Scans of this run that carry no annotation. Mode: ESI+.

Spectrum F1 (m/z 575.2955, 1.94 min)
70.065 15
120.083 22
217.137 75
226.121 24
244.130 20
245.130 50
331.162 43
342.182 19
428.216 100
429.217 21

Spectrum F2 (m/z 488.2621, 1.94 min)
120.085 14
147.080 26
217.134 59
226.119 24
227.102 14
229.157 64
244.132 100
245.132 56
341.182 73
356.148 18

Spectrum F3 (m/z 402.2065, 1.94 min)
70.065 9
72.080 15
116.074 30
142.054 7
159.078 100
160.079 7
187.074 41
188.079 7
213.123 9
215.142 9

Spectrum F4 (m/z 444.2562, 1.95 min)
130.053 18
147.085 23
173.134 30
185.169 17
213.098 21
215.139 15
230.121 33
231.107 55
244.132 100
245.123 26

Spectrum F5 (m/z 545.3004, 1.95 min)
70.063 21
213.100 26
215.143 59
226.115 24
227.105 19
230.117 100
244.133 55
314.142 21
316.183 21
331.165 25

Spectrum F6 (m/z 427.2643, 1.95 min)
70.066 8
98.060 8
126.057 8
183.154 44
195.111 9
211.146 22
217.120 100
244.133 10
314.173 47
315.183 17

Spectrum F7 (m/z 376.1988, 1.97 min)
116.074 25
136.078 31
153.104 50
155.087 35
181.099 30
229.158 61
233.134 46
267.134 29
294.183 30
312.196 100

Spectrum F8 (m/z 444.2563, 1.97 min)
70.066 8
84.044 9
130.053 13
147.077 26
173.131 32
213.121 12
227.105 12
231.100 32
244.132 100
245.130 13

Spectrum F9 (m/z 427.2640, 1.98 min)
86.098 40
181.096 28
183.151 65
195.115 21
211.148 25
217.121 100
229.155 24
244.144 25
245.116 39
314.171 72

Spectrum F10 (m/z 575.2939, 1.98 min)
120.086 21
217.138 70
226.126 31
244.128 19
245.134 49
323.177 20
331.164 71
428.214 100
429.216 16
470.244 20

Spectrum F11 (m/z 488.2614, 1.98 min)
120.082 14
147.079 15
171.079 14
182.050 38
217.139 15
229.157 100
244.138 41
245.135 21
341.182 36
342.189 12

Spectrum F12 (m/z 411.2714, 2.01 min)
70.067 8
72.081 3
116.073 17
171.151 10
199.145 2
213.127 100
214.130 10

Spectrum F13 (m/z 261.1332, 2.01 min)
91.056 12
98.060 17
107.052 83
119.054 14
127.087 12
136.078 48
147.053 10
154.077 100
155.083 68
188.108 16

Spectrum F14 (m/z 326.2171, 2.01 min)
70.067 13
116.073 32
146.027 9
183.147 13
184.151 5
190.037 22
213.126 100
214.129 15
215.142 10
229.156 31

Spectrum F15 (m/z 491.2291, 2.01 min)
120.082 16
171.076 12
181.098 18
182.049 46
217.133 22
229.158 100
244.131 39
245.130 14
263.071 11
341.184 20

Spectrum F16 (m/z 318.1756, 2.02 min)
116.070 13
120.083 11
153.104 20
160.083 16
173.128 28
216.129 11
217.135 15
227.124 36
300.172 100
301.172 16

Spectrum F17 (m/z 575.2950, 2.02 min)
70.067 18
217.135 50
226.122 38
234.111 12
244.126 15
245.133 38
323.170 14
331.162 50
428.215 100
429.216 18

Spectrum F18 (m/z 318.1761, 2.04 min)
120.081 17
125.075 16
147.113 15
153.102 16
181.100 18
227.120 48
228.123 12
244.166 30
255.118 19
300.174 100

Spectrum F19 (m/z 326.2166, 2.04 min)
70.066 16
86.100 10
116.072 12
146.029 5
183.150 8
190.036 5
213.125 100
214.127 12
215.138 4
229.156 14

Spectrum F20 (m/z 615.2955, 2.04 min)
181.105 16
209.092 17
229.156 17
240.134 22
241.080 11
247.112 100
248.115 24
258.111 20
369.178 12
386.163 16

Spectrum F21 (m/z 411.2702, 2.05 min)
70.064 19
71.071 7
72.084 11
116.073 14
129.110 8
171.153 12
213.126 100
214.128 14
229.164 7
286.169 7

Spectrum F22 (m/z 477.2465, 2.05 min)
150.058 9
151.064 18
157.102 10
168.072 7
169.069 6
214.055 20
229.156 100
230.155 6
249.093 7
312.194 7

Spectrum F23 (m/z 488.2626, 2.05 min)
120.086 12
195.119 22
217.137 72
218.151 17
225.129 13
229.166 11
244.132 100
245.134 47
341.185 87
342.177 11

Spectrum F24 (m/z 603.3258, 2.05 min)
147.080 10
169.136 21
197.130 25
227.106 14
244.132 100
245.129 9
261.124 9
360.193 9
407.188 15
504.242 8

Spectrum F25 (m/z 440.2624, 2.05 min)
183.153 51
184.109 46
196.063 57
211.148 59
212.105 100
229.158 57
230.117 44
308.158 25
326.202 33
327.171 40

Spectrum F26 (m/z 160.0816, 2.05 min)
91.056 6
95.052 7
105.052 5
117.060 10
118.069 11
130.067 12
132.080 9
142.065 9
144.047 4
160.078 100

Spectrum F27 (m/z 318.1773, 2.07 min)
70.065 20
120.083 30
125.072 26
147.117 24
153.107 20
160.077 23
227.122 47
244.169 45
300.175 100
301.176 23

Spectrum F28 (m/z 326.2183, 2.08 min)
70.067 6
86.099 7
116.075 12
172.042 4
183.148 9
190.032 3
213.126 100
214.127 17
215.141 7
229.153 8

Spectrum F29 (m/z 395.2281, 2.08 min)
70.066 36
110.074 71
155.095 63
217.120 57
221.108 16
245.110 22
249.103 47
266.129 100
268.132 19
339.213 23

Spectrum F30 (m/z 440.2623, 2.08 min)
167.084 33
183.152 30
184.111 30
196.065 35
212.106 100
213.096 52
229.158 40
310.137 26
326.209 25
327.172 39

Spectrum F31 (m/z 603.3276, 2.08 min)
136.078 8
147.079 16
169.135 10
197.131 20
227.106 4
244.132 100
245.134 12
261.131 5
360.192 7
407.194 14

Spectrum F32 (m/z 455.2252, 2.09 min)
102.056 7
169.140 7
185.165 6
195.078 10
197.130 7
213.089 11
215.142 100
216.146 13
229.100 6
245.115 6

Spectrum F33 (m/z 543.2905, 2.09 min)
169.138 12
181.100 21
215.143 100
244.161 34
245.095 13
258.112 18
328.170 29
329.175 14
373.171 16
391.249 16

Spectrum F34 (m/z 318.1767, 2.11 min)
84.082 16
120.083 25
147.113 18
153.107 38
181.101 17
227.118 65
244.170 34
255.118 22
300.176 100
301.179 36

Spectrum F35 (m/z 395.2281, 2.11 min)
110.074 58
155.093 59
199.115 12
217.121 44
221.107 17
245.116 27
249.100 32
266.127 100
322.184 13
328.140 12

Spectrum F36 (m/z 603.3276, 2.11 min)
147.079 12
169.136 11
197.131 20
227.108 7
233.129 8
244.132 100
245.135 11
261.127 9
360.196 7
407.190 10

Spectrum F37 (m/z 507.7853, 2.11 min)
155.095 19
217.121 100
266.129 30
314.174 71
328.184 22
345.168 29
346.157 38
363.183 28
474.213 42
491.231 19

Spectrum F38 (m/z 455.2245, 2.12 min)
169.134 10
173.079 7
183.150 8
211.145 7
215.141 100
216.139 12
229.166 7
241.091 10
244.127 7
245.119 12

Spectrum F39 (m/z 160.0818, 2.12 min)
90.049 6
91.056 5
116.053 10
117.062 10
119.073 5
130.068 7
132.045 13
142.063 6
144.047 5
160.079 100

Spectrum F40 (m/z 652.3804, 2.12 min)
208.113 12
209.097 5
217.121 27
276.174 7
314.175 100
315.177 13
321.194 6
322.183 11
339.206 24
634.359 10

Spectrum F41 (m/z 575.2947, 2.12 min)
120.083 33
216.139 38
217.135 92
230.116 69
231.120 48
244.137 29
245.133 100
331.165 72
428.216 95
429.217 28

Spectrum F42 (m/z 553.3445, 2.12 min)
147.080 16
183.156 11
197.136 10
211.145 39
212.111 9
227.108 9
229.155 16
244.132 100
245.134 11
553.340 6

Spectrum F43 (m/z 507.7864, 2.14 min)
70.066 23
191.084 22
217.121 100
235.119 21
266.127 39
314.174 69
345.170 27
346.159 23
363.181 34
474.210 36

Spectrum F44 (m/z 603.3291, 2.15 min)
147.079 12
169.137 12
197.132 21
227.106 6
233.132 7
244.134 100
245.136 9
261.128 6
360.195 5
407.196 8

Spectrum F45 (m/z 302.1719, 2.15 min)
70.067 85
72.079 30
130.051 34
136.079 100
147.078 45
169.138 83
197.133 53
227.107 29
233.127 62
244.131 49

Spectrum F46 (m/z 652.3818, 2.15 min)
181.103 7
208.111 22
217.122 43
276.173 8
314.175 100
315.176 16
321.194 10
322.179 11
339.205 24
634.358 13

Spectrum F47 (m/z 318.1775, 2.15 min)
102.092 22
120.083 27
153.105 17
181.100 12
227.123 28
244.174 23
255.111 13
300.173 100
301.168 18
302.177 12

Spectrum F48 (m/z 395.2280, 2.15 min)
110.075 46
120.085 21
155.097 58
181.098 25
217.119 39
245.132 31
248.117 20
249.104 27
263.084 22
266.129 100

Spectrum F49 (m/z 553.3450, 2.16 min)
147.079 14
183.151 18
197.131 8
201.122 6
211.147 33
212.111 14
244.133 100
245.134 10
310.212 9
327.176 6

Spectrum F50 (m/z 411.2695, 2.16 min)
72.080 8
116.072 31
171.148 37
182.087 10
197.130 9
213.127 100
214.135 15
215.138 13
369.179 9
405.459 9

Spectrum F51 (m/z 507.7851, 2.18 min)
110.073 21
217.120 100
246.124 23
266.130 28
314.171 40
345.173 20
346.155 29
363.178 23
474.205 26
491.239 24

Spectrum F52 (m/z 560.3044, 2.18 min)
140.073 4
185.098 4
199.107 3
203.105 27
217.121 100
218.124 8
231.100 47
245.122 4
330.204 6
344.183 4

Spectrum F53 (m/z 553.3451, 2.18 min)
147.079 10
183.152 12
211.148 22
212.105 17
213.098 4
227.107 6
229.157 4
244.133 100
245.137 11
327.169 9

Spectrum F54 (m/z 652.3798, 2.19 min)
208.109 13
211.143 8
217.122 37
226.121 9
314.174 100
315.174 13
321.196 9
322.177 16
339.204 16
634.357 10

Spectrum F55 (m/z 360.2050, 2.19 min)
70.067 15
86.096 28
181.062 16
198.136 16
201.121 16
211.144 15
226.131 15
228.137 18
229.161 100
230.163 20

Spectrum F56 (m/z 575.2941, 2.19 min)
120.088 22
216.106 18
217.136 59
226.121 22
229.155 13
245.133 41
314.137 20
331.162 55
428.215 100
429.220 34

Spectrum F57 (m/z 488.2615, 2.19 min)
98.064 15
120.084 40
136.079 13
147.079 38
183.153 22
217.138 85
244.132 100
245.130 60
341.183 86
342.187 17

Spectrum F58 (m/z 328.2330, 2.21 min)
70.067 15
72.082 6
86.099 13
169.137 15
183.155 14
213.126 7
215.141 83
216.145 11
229.157 100
230.164 9

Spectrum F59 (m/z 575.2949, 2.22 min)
120.083 32
217.133 65
226.120 48
244.133 18
245.133 40
314.138 16
331.168 60
428.216 100
429.211 22
430.222 18

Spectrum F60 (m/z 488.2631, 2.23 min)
70.063 24
120.086 22
132.106 21
217.135 64
218.146 22
227.110 21
244.133 96
245.127 93
246.128 30
341.182 100

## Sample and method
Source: Pseudomonas aeruginosa
MS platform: microTOF LC
Genotype: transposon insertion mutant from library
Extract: ethyl acetate/methanol
Strain: PA14
Dataset: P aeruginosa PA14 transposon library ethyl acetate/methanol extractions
